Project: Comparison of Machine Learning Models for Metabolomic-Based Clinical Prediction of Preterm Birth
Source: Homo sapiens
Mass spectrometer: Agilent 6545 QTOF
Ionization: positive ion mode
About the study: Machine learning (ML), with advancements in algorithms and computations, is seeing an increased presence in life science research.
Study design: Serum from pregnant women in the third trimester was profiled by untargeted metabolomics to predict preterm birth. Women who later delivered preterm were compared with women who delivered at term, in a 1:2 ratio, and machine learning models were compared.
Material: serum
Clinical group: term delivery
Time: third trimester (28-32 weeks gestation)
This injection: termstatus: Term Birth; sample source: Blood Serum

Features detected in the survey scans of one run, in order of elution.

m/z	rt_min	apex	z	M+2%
145.133	4.60	4.1e2	-	-
217.143	4.60	3.5e2	-	-
520.331	4.60	3.4e2	-	-
559.814	4.61	5.7e2	-	-
123.080	4.61	5.5e2	-	-
959.555	4.61	4.9e2	-	-
212.072	4.61	4.2e2	-	-
237.160	4.61	3.9e2	-	-
199.131	4.61	1.3e3	-	-
672.879	4.61	9.2e2	-	-
985.569	4.61	7.3e2	-	-
209.078	4.62	1.8e3	-	-
347.166	4.62	1.7e3	-	-
402.235	4.62	1.1e3	-	-
930.546	4.62	9.0e2	-	-
615.347	4.62	5.4e2	-	-
131.001	4.62	3.4e2	-	-
586.357	4.62	5.4e2	2	-
481.276	4.63	4.8e2	-	-
117.549	4.63	4.6e2	-	-
227.088	4.63	3.9e2	-	-
77.999	4.63	3.6e2	-	-
239.088	4.64	9.9e2	-	-
128.106	4.64	4.7e2	-	-
615.850	4.64	4.5e2	-	-
663.874	4.64	1.3e3	2	-
211.143	4.64	5.9e2	-	-
694.892	4.64	4.9e2	2	-
139.075	4.65	5.5e2	-	-
986.571	4.65	4.9e2	-	-
641.891	4.65	4.0e2	2	-
929.544	4.65	1.7e3	-	-
451.250	4.65	1.0e3	-	-
225.074	4.65	5.4e2	-	-
652.883	4.65	3.7e2	-	-
90.976	4.65	3.6e2	-	-
673.381	4.66	6.6e2	2	-
664.878	4.66	5.9e2	-	-
469.277	4.66	4.9e2	-	-
750.927	4.66	4.9e2	-	-
205.084	4.66	4.1e2	-	-
672.376	4.67	3.8e2	-	-
720.412	4.67	6.8e2	-	-
532.302	4.67	4.3e2	-	-
372.258	4.67	3.6e2	-	-
385.242	4.67	3.5e2	-	-
931.541	4.67	3.5e2	-	-
243.113	4.68	6.4e2	-	-
205.044	4.68	5.0e2	-	-
329.156	4.68	4.0e2	-	-
107.966	4.68	3.5e2	-	-
183.063	4.68	1.3e3	-	-
728.915	4.68	6.8e2	-	-
679.886	4.68	3.7e2	-	-
719.409	4.69	1.5e3	-	-
283.151	4.69	9.4e2	-	-
175.073	4.70	1.1e3	-	-
273.130	4.70	8.3e2	-	-
350.225	4.70	6.6e2	-	-
750.426	4.70	5.5e2	-	-
671.876	4.70	5.0e2	-	-
279.119	4.70	3.5e2	-	-
286.237	4.70	1.2e3	-	-
217.143	4.70	6.8e2	-	-
622.355	4.70	5.5e2	-	-
288.180	4.70	3.8e2	-	-
397.159	4.71	1.8e3	-	-
229.107	4.71	1.7e3	-	-
261.156	4.71	7.7e2	-	-
531.801	4.71	6.2e2	-	-
399.156	4.71	5.1e2	-	-
670.882	4.71	4.9e2	-	-
697.422	4.71	3.4e2	-	-
267.120	4.71	1.4e3	-	-
163.550	4.71	1.2e3	-	-
699.440	4.71	5.5e2	-	-
471.736	4.71	5.4e2	2	-
189.050	4.71	5.1e2	-	-
112.533	4.71	4.9e2	-	-
727.411	4.71	4.8e2	2	-
211.057	4.71	4.7e2	-	-
369.198	4.71	4.3e2	-	-
291.081	4.71	4.0e2	-	-
723.429	4.72	1.5e3	-	-
784.449	4.72	7.6e2	-	-
861.494	4.72	5.1e2	-	-
569.313	4.72	1.9e3	1	-
386.204	4.72	1.6e3	1	-
775.444	4.72	1.1e3	2	-
728.413	4.72	9.7e2	1	-
335.135	4.72	8.7e2	-	-
719.910	4.73	1.1e3	-	-
238.180	4.73	8.1e2	-	-
125.060	4.73	5.9e2	-	-
587.836	4.73	5.6e2	-	-
805.960	4.73	4.4e2	2	-
183.100	4.73	3.6e2	-	-
677.398	4.74	1.5e3	1	-
726.415	4.74	5.4e2	-	-
301.161	4.74	5.0e2	-	-
733.423	4.74	4.1e2	-	-
701.788	4.74	3.9e2	-	-
774.942	4.75	1.2e3	-	-
783.947	4.75	1.0e3	-	-
104.008	4.75	3.6e2	-	-
216.100	4.75	3.4e2	-	-
452.736	4.75	1.8e3	2	-
330.190	4.75	8.3e2	-	-
283.114	4.75	6.1e2	-	-
783.445	4.75	4.0e2	-	-
734.421	4.75	3.5e2	-	-
830.978	4.76	9.7e2	-	-
168.138	4.76	7.5e2	-	-
279.096	4.76	5.6e2	-	-
253.141	4.76	4.9e2	-	-
295.114	4.76	3.7e2	-	-
587.336	4.76	7.1e2	-	-
592.345	4.76	6.3e2	-	-
791.455	4.76	3.9e2	-	-
289.160	4.76	3.7e2	-	-
424.732	4.76	3.4e2	-	-
784.950	4.77	3.9e2	-	-
123.080	4.77	3.5e2	-	-
830.476	4.77	1.2e3	1	-
414.235	4.77	5.2e2	-	-
427.741	4.77	5.2e2	-	-
862.499	4.77	4.8e2	-	-
329.156	4.77	4.3e2	-	-
481.276	4.77	3.8e2	-	-
265.104	4.78	6.5e2	-	-
782.945	4.78	4.9e2	-	-
260.184	4.78	4.8e2	-	-
495.276	4.78	4.7e2	-	-
917.527	4.78	4.2e2	-	-
251.125	4.78	9.7e2	-	-
839.481	4.78	8.7e2	2	-
239.088	4.78	6.4e2	-	-
218.116	4.78	4.8e2	-	-
726.917	4.78	4.6e2	-	-
179.068	4.78	4.2e2	-	-
126.091	4.79	2.0e3	-	-
391.193	4.79	1.3e3	-	-
251.175	4.79	1.2e3	-	-
121.088	4.79	5.4e2	-	-
781.950	4.79	5.4e2	2	-
209.114	4.80	1.0e3	-	-
838.480	4.80	5.2e2	2	-
96.960	4.80	3.4e2	-	-
666.270	4.80	7.1e2	2	-
642.869	4.80	5.9e2	2	-
105.934	4.80	3.6e2	-	-
269.135	4.81	2.1e3	-	-
886.010	4.81	7.8e2	2	-
655.280	4.81	6.3e2	2	-
405.759	4.81	6.0e2	-	-
449.837	4.81	5.0e2	3	-
261.157	4.81	3.8e2	-	-
161.057	4.81	1.0e3	-	-
895.014	4.81	7.4e2	2	-
576.215	4.81	6.1e2	2	-
211.144	4.81	5.9e2	-	-
389.801	4.81	5.1e2	-	-
840.485	4.81	4.3e2	-	-
887.515	4.81	3.8e2	-	-
861.995	4.82	3.9e2	-	-
845.488	4.82	3.8e2	-	-
584.197	4.82	3.5e2	-	-
165.088	4.82	1.5e3	-	-
565.224	4.82	6.2e2	2	-
894.014	4.82	4.5e2	2	-
197.078	4.82	3.8e2	-	-
446.294	4.83	1.6e3	-	-
272.185	4.83	1.3e3	-	-
318.164	4.83	8.5e2	-	-
950.548	4.83	7.1e2	-	-
580.345	4.83	6.0e2	-	-
142.976	4.83	4.5e2	-	-
99.003	4.83	4.3e2	-	-
260.139	4.83	4.3e2	-	-
790.953	4.83	3.6e2	-	-
788.465	4.83	8.8e2	1	-
613.338	4.83	8.1e2	-	-
942.045	4.83	8.1e2	2	-
275.125	4.83	4.2e2	-	-
896.018	4.83	3.6e2	-	-
538.809	4.84	1.1e3	-	-
123.080	4.84	1.1e3	-	-
191.068	4.84	7.8e2	-	-
837.483	4.84	5.9e2	-	-
224.126	4.84	5.2e2	-	-
455.262	4.84	3.7e2	-	-
698.404	4.84	6.9e2	2	-
91.006	4.84	4.5e2	-	-
151.075	4.84	4.4e2	-	-
949.548	4.84	4.4e2	2	-
917.027	4.84	3.8e2	-	-
180.045	4.84	3.8e2	-	-
263.086	4.84	3.7e2	-	-
902.020	4.84	3.5e2	2	-
483.275	4.85	1.0e3	-	-
297.181	4.85	7.5e2	-	-
212.125	4.85	6.3e2	-	-
516.827	4.85	5.0e2	-	-
973.063	4.85	4.2e2	2	-
95.086	4.85	3.5e2	-	-
472.283	4.86	4.8e2	-	-
469.277	4.86	4.4e2	-	-
279.130	4.86	3.9e2	-	-
704.417	4.86	3.4e2	-	-
957.571	4.86	1.5e3	1	-
201.112	4.86	8.0e2	-	-
941.544	4.86	8.0e2	-	-
951.049	4.86	6.8e2	-	-
225.073	4.86	6.3e2	-	-
215.125	4.86	4.6e2	-	-
837.985	4.86	4.5e2	-	-
846.989	4.86	4.1e2	-	-
949.052	4.86	3.8e2	-	-
943.989	4.86	3.8e2	-	-
528.319	4.86	3.7e2	-	-
846.505	4.87	1.7e3	1	17
207.099	4.87	9.0e2	-	-
753.937	4.87	6.1e2	2	-
483.776	4.87	5.8e2	-	-
595.345	4.87	4.6e2	-	-
172.133	4.87	8.0e2	-	-
109.101	4.87	4.3e2	-	-
572.360	4.87	4.0e2	-	-
240.124	4.87	3.9e2	-	-
225.110	4.88	1.8e3	1	-
809.972	4.88	5.3e2	2	-
525.302	4.88	4.9e2	-	-
951.551	4.88	4.4e2	-	-
352.165	4.88	1.3e3	1	-
317.156	4.88	1.3e3	-	-
461.293	4.88	6.4e2	2	-
527.818	4.88	4.7e2	-	-
372.224	4.88	4.6e2	-	-
227.088	4.88	4.3e2	-	-
754.941	4.88	3.5e2	-	-
254.138	4.89	5.6e2	-	-
972.561	4.89	4.2e2	-	-
594.343	4.89	1.2e3	-	-
997.579	4.89	7.5e2	2	-
140.107	4.89	6.3e2	-	-
315.134	4.89	6.2e2	-	-
162.089	4.89	4.8e2	-	-
948.550	4.89	4.2e2	-	-
893.018	4.89	3.8e2	2	-
583.351	4.89	3.8e2	-	-
182.088	4.90	6.1e2	-	-
122.019	4.90	4.1e2	-	-
181.084	4.91	1.1e3	-	-
153.055	4.91	9.4e2	-	-
539.311	4.91	9.0e2	-	-
650.379	4.91	1.0e3	2	-
594.844	4.91	8.3e2	-	-
483.285	4.91	6.6e2	-	-
809.471	4.91	6.4e2	-	-
997.077	4.91	5.3e2	-	-
239.125	4.92	1.4e3	-	-
703.413	4.92	5.9e2	-	-
865.005	4.92	4.9e2	-	-
601.350	4.92	3.8e2	-	-
233.078	4.92	1.2e3	-	-
221.078	4.93	8.7e2	-	-
899.532	4.93	6.8e2	1	-
199.131	4.93	5.4e2	-	-
199.094	4.93	1.7e3	-	-
243.120	4.93	1.6e3	-	-
340.178	4.93	7.7e2	-	-
486.189	4.93	4.2e2	-	-
705.411	4.94	1.5e3	-	-
998.581	4.94	3.9e2	-	-
657.381	4.94	3.8e2	-	-
971.369	4.94	3.8e2	-	-
435.218	4.94	8.5e2	-	-
921.039	4.94	4.5e2	2	-
649.877	4.95	1.3e3	-	-
345.187	4.95	6.2e2	-	-
178.086	4.95	4.1e2	-	-
490.320	4.96	6.9e2	-	-
238.143	4.96	6.1e2	-	-
288.032	4.96	5.7e2	-	-
383.195	4.96	5.2e2	-	-
124.533	4.96	3.9e2	-	-
169.086	4.96	8.4e2	-	-
865.505	4.96	4.8e2	2	-
358.185	4.97	1.9e3	1	-
109.064	4.97	1.2e3	-	-
414.201	4.97	1.2e3	-	-
183.101	4.97	9.7e2	-	-
329.156	4.97	6.4e2	-	-
380.167	4.97	6.4e2	-	-
263.125	4.97	8.1e2	-	-
636.371	4.97	4.4e2	-	-
465.266	4.98	2.0e3	1	-
279.181	4.98	1.4e3	-	-
165.089	4.98	1.3e3	-	-
140.094	4.98	7.4e2	-	-
210.110	4.98	6.3e2	-	-
920.537	4.99	5.0e2	-	-
211.131	4.99	4.9e2	-	-
712.418	4.99	4.1e2	-	-
196.094	5.00	4.4e2	-	-
768.454	5.00	4.4e2	-	-
816.980	5.01	1.4e3	-	-
760.944	5.01	1.2e3	2	-
271.115	5.01	1.1e3	-	-
705.912	5.01	1.1e3	2	-
82.021	5.01	3.7e2	-	-
824.479	5.01	3.7e2	-	-
179.064	5.01	6.1e2	-	-
656.884	5.01	4.5e2	-	-
814.481	5.01	4.1e2	1	-
221.114	5.02	1.0e3	-	-
761.947	5.02	5.9e2	-	-
109.101	5.02	1.2e3	-	-
362.189	5.02	8.8e2	-	-
111.080	5.02	6.1e2	-	-
131.001	5.02	4.2e2	-	-
80.993	5.02	4.1e2	-	-
802.479	5.02	3.9e2	-	-
844.490	5.02	3.8e2	-	-
925.547	5.02	3.7e2	-	-
219.062	5.03	8.2e2	-	-
175.073	5.03	6.6e2	-	-
105.934	5.03	4.5e2	-	-
105.033	5.03	9.6e2	-	-
372.224	5.03	5.0e2	-	-
858.504	5.03	3.6e2	-	-
762.450	5.03	3.5e2	-	-
239.089	5.04	1.5e3	-	-
872.013	5.04	1.1e3	2	-
227.125	5.04	7.2e2	-	-
817.481	5.04	7.0e2	-	-
279.119	5.04	4.3e2	-	-
111.968	5.04	4.0e2	-	-
712.919	5.04	3.5e2	-	-
138.530	5.04	3.6e2	-	-
361.182	5.05	1.3e3	-	-
257.099	5.05	6.7e2	-	-
215.127	5.05	4.1e2	-	-
816.480	5.05	1.5e3	-	-
927.547	5.05	1.1e3	1	-
235.094	5.05	9.0e2	-	-
114.091	5.05	6.6e2	-	-
691.412	5.05	4.4e2	-	-
974.567	5.05	3.9e2	-	-
823.485	5.06	4.4e2	-	-
247.093	5.07	1.6e3	-	-
969.569	5.07	3.7e2	-	-
879.519	5.08	5.5e2	-	-
219.099	5.08	4.1e2	-	-
539.303	5.08	1.4e3	1	-
244.107	5.08	5.1e2	-	-
386.274	5.08	4.1e2	-	-
149.552	5.08	3.8e2	-	-
935.548	5.08	3.7e2	-	-
199.094	5.09	1.2e3	-	-
129.110	5.09	7.7e2	-	-
479.245	5.09	4.2e2	-	-
928.048	5.09	1.2e3	-	-
124.557	5.09	8.9e2	-	-
823.987	5.09	4.3e2	-	-
509.291	5.10	1.1e3	1	-
983.080	5.10	8.5e2	2	-
232.985	5.10	8.1e2	-	-
984.581	5.10	4.4e2	-	-
767.952	5.10	4.1e2	-	-
212.059	5.10	4.0e2	-	-
879.019	5.10	3.9e2	-	-
177.088	5.10	1.2e3	-	-
199.131	5.10	1.1e3	-	-
384.203	5.10	5.1e2	-	-
389.213	5.10	5.1e2	-	-
873.515	5.10	4.1e2	-	-
335.137	5.11	1.2e3	-	-
145.070	5.11	8.2e2	-	-
929.049	5.11	3.6e2	-	-
990.087	5.11	3.5e2	2	-
251.185	5.12	1.6e3	-	-
189.089	5.12	9.9e2	-	-
287.146	5.13	7.6e2	-	-
935.055	5.13	4.1e2	-	-
211.094	5.14	1.3e3	-	-
207.063	5.14	9.9e2	-	-
122.020	5.14	3.6e2	-	-
848.500	5.14	3.5e2	-	-
594.360	5.14	5.0e2	-	-
674.256	5.14	3.5e2	-	-
233.114	5.14	3.5e2	-	-
483.292	5.15	5.0e2	-	-
300.216	5.15	4.8e2	-	-
682.239	5.16	3.7e2	2	-
663.264	5.17	4.3e2	-	-
934.552	5.17	4.2e2	-	-
109.101	5.17	1.3e3	-	-
251.088	5.17	7.1e2	-	-
313.160	5.17	3.8e2	-	-
